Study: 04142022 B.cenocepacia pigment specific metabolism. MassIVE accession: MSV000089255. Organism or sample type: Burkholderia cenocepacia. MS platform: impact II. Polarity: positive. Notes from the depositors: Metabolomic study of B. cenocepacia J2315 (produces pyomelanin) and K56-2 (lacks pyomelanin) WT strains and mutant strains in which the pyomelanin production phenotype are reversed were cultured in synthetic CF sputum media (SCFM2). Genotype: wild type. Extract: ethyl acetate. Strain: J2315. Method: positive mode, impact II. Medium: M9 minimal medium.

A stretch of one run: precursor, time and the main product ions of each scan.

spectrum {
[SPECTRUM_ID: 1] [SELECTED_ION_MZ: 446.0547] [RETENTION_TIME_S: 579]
m/z	Rel. Int.
446.0555	93
444.0533	10
428.0454	26
417.0577	5
399.0470	50
398.0441	4
397.0531	5
385.0311	4
384.0233	100
383.0221	7
382.0268	9
370.0497	7
369.0008	5
355.0271	7
353.0454	3
350.0558	28
349.0484	8
326.0282	7
322.0638	4
321.0592	7
292.0591	23
277.0366	5
274.0177	14
272.0233	6
238.0339	4
226.0340	4
223.0107	3
209.0359	4
}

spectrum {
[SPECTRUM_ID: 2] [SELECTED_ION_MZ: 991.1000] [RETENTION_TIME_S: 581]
m/z	Rel. Int.
497.0605	2
496.0555	41
495.0544	3
494.0591	7
478.0451	4
447.0603	4
446.0561	100
445.0543	6
444.0609	12
428.0455	18
426.0502	2
400.0525	2
399.0471	67
398.0448	4
397.0518	8
384.0244	6
226.0343	33
224.0383	2
198.0119	3
}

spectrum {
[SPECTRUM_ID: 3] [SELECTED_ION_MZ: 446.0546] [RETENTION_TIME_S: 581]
m/z	Rel. Int.
446.0556	72
444.0590	6
428.0454	16
417.0586	5
399.0469	40
398.0434	3
397.0522	5
385.0287	3
384.0238	100
383.0206	7
382.0280	9
370.0491	5
368.9999	5
355.0259	8
353.0468	3
350.0562	30
349.0490	5
326.0269	9
324.0465	3
322.0651	3
321.0586	6
320.0497	2
312.0527	3
311.0038	4
292.0592	24
281.0403	5
277.0358	4
274.0168	2
}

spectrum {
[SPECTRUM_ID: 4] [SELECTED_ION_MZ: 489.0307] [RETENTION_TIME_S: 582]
m/z	Rel. Int.
440.0341	5
439.0325	50
438.0289	42
437.0362	4
421.0216	10
420.0205	8
410.0334	3
393.0268	4
392.0234	33
378.0034	11
376.9998	100
376.0050	4
375.0057	4
363.0247	3
349.0061	3
344.0358	6
343.0328	35
315.0385	3
314.0318	4
287.0428	8
285.0360	9
226.0338	13
219.0105	12
190.0513	3
183.0282	2
}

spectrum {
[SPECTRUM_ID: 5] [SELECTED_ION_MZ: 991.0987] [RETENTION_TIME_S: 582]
m/z	Rel. Int.
496.0545	38
495.0528	3
494.0583	6
478.0446	4
447.0601	4
446.0555	100
445.0539	6
444.0599	12
428.0451	18
426.0491	2
400.0503	2
399.0468	67
398.0445	4
397.0511	9
384.0236	6
226.0339	31
224.0384	2
198.0121	3
}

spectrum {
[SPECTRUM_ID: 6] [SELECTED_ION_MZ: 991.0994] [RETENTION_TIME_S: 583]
m/z	Rel. Int.
496.0538	40
495.0516	3
494.0581	6
478.0433	4
447.0588	4
446.0549	100
445.0529	7
444.0594	12
428.0443	18
426.0487	2
400.0502	2
399.0461	66
398.0439	4
397.0506	8
384.0231	5
226.0336	31
224.0376	2
198.0110	3
}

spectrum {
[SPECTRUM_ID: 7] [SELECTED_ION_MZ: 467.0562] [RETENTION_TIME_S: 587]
m/z	Rel. Int.
417.0557	7
399.0466	12
387.0461	4
386.0424	100
385.0377	9
384.0459	8
371.0193	14
370.0490	3
357.0442	35
355.0490	3
349.0469	4
342.0183	3
341.0140	3
338.0584	4
337.0518	7
336.0429	23
328.0457	6
324.0422	3
313.0234	3
309.0614	17
308.0528	3
302.0754	6
292.0606	3
278.0450	3
266.0526	3
252.0404	7
226.0338	7
190.0491	3
}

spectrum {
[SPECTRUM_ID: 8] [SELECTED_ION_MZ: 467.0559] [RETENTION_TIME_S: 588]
m/z	Rel. Int.
417.0580	7
399.0464	12
387.0471	4
386.0431	100
385.0384	9
384.0460	10
371.0200	13
370.0476	4
357.0449	36
355.0497	3
349.0491	4
341.0143	3
338.0582	4
337.0518	8
336.0442	26
335.0400	3
328.0471	5
326.9993	3
324.0440	3
313.0233	3
309.0608	15
302.0757	6
301.0693	3
292.0585	3
278.0481	3
266.0525	3
252.0398	5
226.0339	9
}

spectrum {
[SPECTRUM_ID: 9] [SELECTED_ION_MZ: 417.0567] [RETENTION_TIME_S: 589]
m/z	Rel. Int.
417.0585	9
399.0461	48
397.0484	6
386.0433	100
385.0390	9
384.0457	9
371.0196	12
370.0490	8
369.0001	6
357.0462	45
349.0488	9
342.0211	6
341.0140	10
337.0526	11
336.0451	20
328.0454	11
326.9975	8
320.0493	6
313.0221	10
309.0604	37
306.0334	6
298.0004	6
293.0312	7
292.0583	7
278.0479	7
266.0510	10
252.0398	13
226.0356	6
}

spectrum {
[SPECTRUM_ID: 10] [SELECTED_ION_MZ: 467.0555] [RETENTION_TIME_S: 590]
m/z	Rel. Int.
417.0579	7
399.0474	13
387.0478	4
386.0434	100
385.0382	10
384.0464	10
371.0200	18
357.0454	51
355.0490	4
349.0485	5
341.0141	4
338.0592	5
337.0517	10
336.0443	36
335.0401	3
328.0467	7
326.9987	4
324.0441	5
313.0237	4
309.0619	23
308.0547	4
302.0765	8
292.0586	4
278.0469	3
266.0523	4
252.0413	9
226.0343	10
190.0509	4
}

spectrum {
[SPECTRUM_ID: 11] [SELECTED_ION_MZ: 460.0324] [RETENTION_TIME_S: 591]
m/z	Rel. Int.
410.0341	15
392.0256	19
381.0286	12
380.0234	100
379.0198	93
378.0262	12
365.0002	16
363.9969	14
352.0288	33
350.0217	37
342.0245	8
331.0342	9
330.0250	34
329.0206	24
321.0228	7
304.0458	13
302.0378	15
296.0558	8
285.0356	5
259.0272	5
250.0347	6
245.0177	7
226.0347	9
219.0126	7
}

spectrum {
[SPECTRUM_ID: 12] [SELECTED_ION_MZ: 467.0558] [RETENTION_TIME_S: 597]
m/z	Rel. Int.
417.0591	7
399.0462	12
387.0503	4
386.0434	100
385.0400	9
384.0464	8
371.0198	12
357.0453	33
349.0498	3
342.0226	3
338.0571	3
337.0531	7
336.0444	24
335.0375	4
328.0479	6
326.9986	4
324.0449	4
313.0215	3
309.0624	18
302.0767	5
293.0300	3
292.0588	3
266.0518	3
252.0392	6
226.0346	9
190.0506	3
}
